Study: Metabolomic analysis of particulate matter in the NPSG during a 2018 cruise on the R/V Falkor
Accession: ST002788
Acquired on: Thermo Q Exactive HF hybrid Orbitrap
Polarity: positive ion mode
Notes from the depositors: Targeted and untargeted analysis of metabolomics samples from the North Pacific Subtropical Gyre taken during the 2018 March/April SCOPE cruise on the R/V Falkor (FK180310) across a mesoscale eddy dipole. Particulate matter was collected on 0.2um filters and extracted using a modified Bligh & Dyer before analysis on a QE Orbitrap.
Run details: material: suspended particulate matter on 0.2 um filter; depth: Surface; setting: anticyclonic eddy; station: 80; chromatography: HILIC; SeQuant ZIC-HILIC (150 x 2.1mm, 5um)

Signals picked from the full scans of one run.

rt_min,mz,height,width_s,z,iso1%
16.33,178.123,3.8e4,122,-,-
16.35,279.159,4.1e4,16,-,-
16.35,165.114,3.6e4,18,-,-
16.36,91.030,4.2e4,63,-,-
16.38,408.223,4.7e4,164,-,-
16.41,242.020,4.1e4,117,-,-
16.42,314.998,1.1e5,310,-,-
16.42,236.149,3.6e4,19,-,-
16.42,126.092,3.6e4,12,-,-
16.44,236.953,3.6e4,12,-,-
16.44,96.089,3.5e4,36,-,-
16.45,115.087,6.9e4,121,-,-
16.47,142.123,3.6e4,53,-,-
16.47,360.202,3.6e4,14,-,-
16.48,126.041,1.9e5,357,-,-
16.50,270.012,6.9e4,301,-,-
16.50,184.105,3.5e4,19,-,-
16.53,212.938,3.7e4,23,-,-
16.56,95.050,8.2e4,26,-,-
16.56,277.199,3.6e4,77,-,-
16.59,90.056,3.9e4,46,-,-
16.59,420.259,3.7e4,114,-,-
16.59,130.098,3.6e4,50,-,-
16.62,350.181,3.7e4,71,-,-
16.62,284.295,3.6e4,8,-,-
16.64,338.218,3.8e4,30,-,-
16.67,175.112,3.8e4,36,-,-
16.70,182.024,1.4e5,294,-,-
16.70,249.185,4.7e4,227,-,-
16.70,119.069,4.6e4,180,-,-
16.70,394.244,4.3e4,46,-,-
16.70,202.108,3.8e4,9,-,-
16.70,185.154,3.7e4,24,-,-
16.70,279.159,3.6e4,10,-,-
16.71,72.081,2.5e5,25,-,-
16.71,95.050,8.1e4,11,-,-
16.71,112.062,5.7e4,15,-,-
16.71,96.056,5.4e4,22,-,-
16.71,238.115,3.8e4,30,-,-
16.71,356.280,3.5e4,5,-,-
16.73,95.061,8.7e4,17,-,-
16.73,198.149,3.9e4,40,-,-
16.74,70.066,9.5e4,31,-,-
16.74,109.076,6.1e4,201,-,-
16.74,142.048,4.1e4,8,-,-
16.74,142.123,3.9e4,54,-,-
16.74,136.076,3.9e4,123,-,-
16.74,73.077,3.6e4,9,-,-
16.76,212.986,4.3e4,34,-,-
16.76,144.052,3.8e4,51,-,-
16.76,406.244,3.6e4,64,-,-
16.77,116.071,1.0e5,397,-,-
16.77,75.100,5.0e4,247,-,-
16.77,232.119,3.6e4,76,-,-
16.79,89.060,4.3e4,111,-,-
16.79,246.134,4.2e4,151,-,-
16.80,108.081,4.3e4,223,-,-
16.84,316.176,3.9e4,9,-,-
16.84,366.212,3.6e4,43,-,-
16.85,280.176,4.2e4,211,-,-
16.85,199.181,3.8e4,126,-,-
16.85,241.155,3.7e4,60,-,-
16.87,165.051,1.1e5,356,-,-
16.87,105.954,3.8e4,145,-,-
16.91,142.002,9.0e4,328,-,-
16.91,279.159,3.6e4,9,-,-
16.91,175.112,3.6e4,12,-,-
16.93,122.072,5.8e4,379,-,-
16.93,187.144,4.1e4,17,-,-
16.93,256.264,4.1e4,73,-,-
16.97,437.997,5.0e4,136,-,-
16.99,95.050,8.9e4,15,-,-
16.99,95.546,4.8e4,82,-,-
17.02,284.988,6.8e4,310,-,-
17.02,396.970,5.7e4,159,-,-
17.03,140.004,3.0e5,332,-,-
17.03,226.021,1.2e5,324,-,-
17.03,163.133,3.7e4,24,-,-
17.03,308.991,3.6e4,8,-,-
17.08,280.264,1.3e5,181,-,-
17.08,142.048,4.3e4,20,-,-
17.11,95.050,8.2e4,5,-,-
17.14,232.119,3.6e4,51,-,-
17.16,160.013,1.1e5,310,-,-
17.16,196.097,3.7e4,19,-,-
17.17,261.134,3.7e4,49,-,-
17.17,91.030,3.5e4,34,-,-
17.22,190.957,9.1e4,217,-,-
17.22,233.981,6.2e4,249,-,-
17.22,95.546,5.0e4,41,-,-
17.22,89.060,4.6e4,98,-,-
17.23,241.019,1.4e5,268,-,-
17.23,145.935,3.6e4,107,-,-
17.28,165.064,6.7e4,7,-,-
17.31,259.118,3.7e4,14,-,-
17.32,240.022,1.4e5,259,-,-
17.32,157.980,9.7e4,314,-,-
17.32,95.050,7.1e4,4,-,-
17.32,216.006,5.0e4,180,-,-
17.34,159.016,9.3e4,255,-,-
17.35,314.002,1.1e5,325,-,-
17.35,299.149,3.9e4,39,-,-
17.37,241.004,4.1e4,26,-,-
17.39,231.123,3.8e4,17,-,-
17.40,292.139,4.0e4,27,-,-
17.42,210.113,3.9e4,13,-,-
17.43,257.933,5.1e4,19,-,-
17.43,167.143,3.6e4,65,-,-
17.45,156.983,8.1e4,314,-,-
17.45,232.984,5.7e4,211,-,-
17.46,95.050,8.1e4,28,-,-
17.51,414.981,3.6e4,61,-,-
17.54,199.006,1.2e5,310,-,-
17.54,96.045,4.8e4,337,-,-
17.54,241.155,3.6e4,87,-,-
17.54,224.037,3.6e4,43,-,-
17.55,231.983,2.1e5,262,-,-
17.55,142.054,1.9e5,358,-,-
17.55,192.062,7.7e4,209,-,-
17.55,350.181,3.6e4,17,-,-
17.61,96.056,4.4e4,20,-,-
17.65,212.986,4.0e4,107,-,-
17.66,134.999,4.7e4,56,-,-
17.66,177.091,3.9e4,61,-,-
17.68,352.981,4.5e4,177,-,-
17.74,112.062,4.1e4,16,-,-
17.75,140.082,5.0e4,44,-,-
17.75,334.223,3.7e4,15,-,-
17.77,240.998,1.1e5,312,-,-
17.81,200.042,1.0e5,327,-,-
17.83,114.956,1.0e5,265,-,-
17.83,176.026,6.0e4,254,-,-
17.84,318.112,3.9e4,34,-,-
17.87,110.009,5.2e4,253,-,-
17.87,256.264,3.6e4,105,-,-
17.97,165.064,5.7e4,17,-,-
17.98,100.113,1.1e5,92,-,-
17.98,83.018,5.5e4,334,-,-
18.00,309.041,1.2e5,86,-,-
18.00,132.966,8.6e4,202,-,-
18.00,244.191,3.6e4,15,-,-
18.00,136.105,3.6e4,15,-,-
18.01,227.018,1.3e5,326,-,-
18.01,95.050,7.7e4,27,-,-
18.01,214.972,3.8e4,96,-,-
18.01,116.989,3.7e4,43,-,-
18.03,198.009,9.8e4,339,-,-
18.03,171.960,8.3e4,260,-,-
18.03,103.087,4.2e4,116,-,-
18.03,147.117,3.7e4,11,-,-
18.09,173.993,1.1e5,305,-,-
18.09,242.020,3.6e4,52,-,-
18.10,140.067,3.7e4,26,-,-
18.12,352.233,3.5e4,68,-,-
18.15,113.097,3.7e4,31,-,-
18.16,140.082,4.5e4,110,-,-
18.18,172.133,7.4e4,101,-,-
18.21,273.133,3.5e4,79,-,-
18.23,411.989,3.7e4,84,-,-
18.24,239.985,9.9e4,195,-,-
18.24,144.052,4.0e4,152,-,-
18.24,179.143,3.5e4,92,-,-
18.26,367.094,9.3e4,71,-,-
18.26,185.154,3.5e4,66,-,-
18.27,269.175,3.8e4,59,-,-
18.36,406.244,3.9e4,45,-,-
18.38,238.988,8.6e4,178,-,-
18.38,102.128,3.8e4,95,-,-
18.39,130.933,7.7e4,212,-,-
18.39,165.064,5.7e4,10,-,-
18.41,119.036,5.5e4,199,-,-
18.41,142.123,3.6e4,83,-,-
18.46,143.011,8.8e4,337,-,-
18.58,253.965,8.5e4,143,-,-
18.58,142.048,3.9e4,39,-,-
18.62,95.546,4.5e4,104,-,-
18.62,136.076,3.7e4,70,-,-
18.64,207.073,3.5e4,114,-,-
18.65,120.033,5.9e4,251,-,-
18.67,167.143,3.8e4,35,-,-
18.69,224.037,3.6e4,63,-,-
18.73,143.030,1.3e5,287,-,-
18.73,166.098,4.2e4,172,-,-
18.75,95.050,8.2e4,33,-,-
18.79,83.015,2.9e5,359,-,-
18.81,140.997,8.5e4,286,-,-
18.81,228.123,3.5e4,32,-,-
18.82,134.999,4.7e4,54,-,-
18.82,112.087,4.0e4,55,-,-
18.84,237.954,4.6e4,76,-,-
18.87,238.951,5.0e4,56,-,-
18.88,157.029,1.1e5,354,-,-
18.88,269.175,3.8e4,17,-,-
18.90,177.091,3.7e4,69,-,-
18.91,237.987,2.1e5,204,-,-
18.93,142.048,3.7e4,29,-,-
18.93,152.107,3.7e4,40,-,-
18.99,153.033,9.6e4,264,-,-
18.99,103.087,4.1e4,45,-,-
19.04,152.036,6.8e4,287,-,-
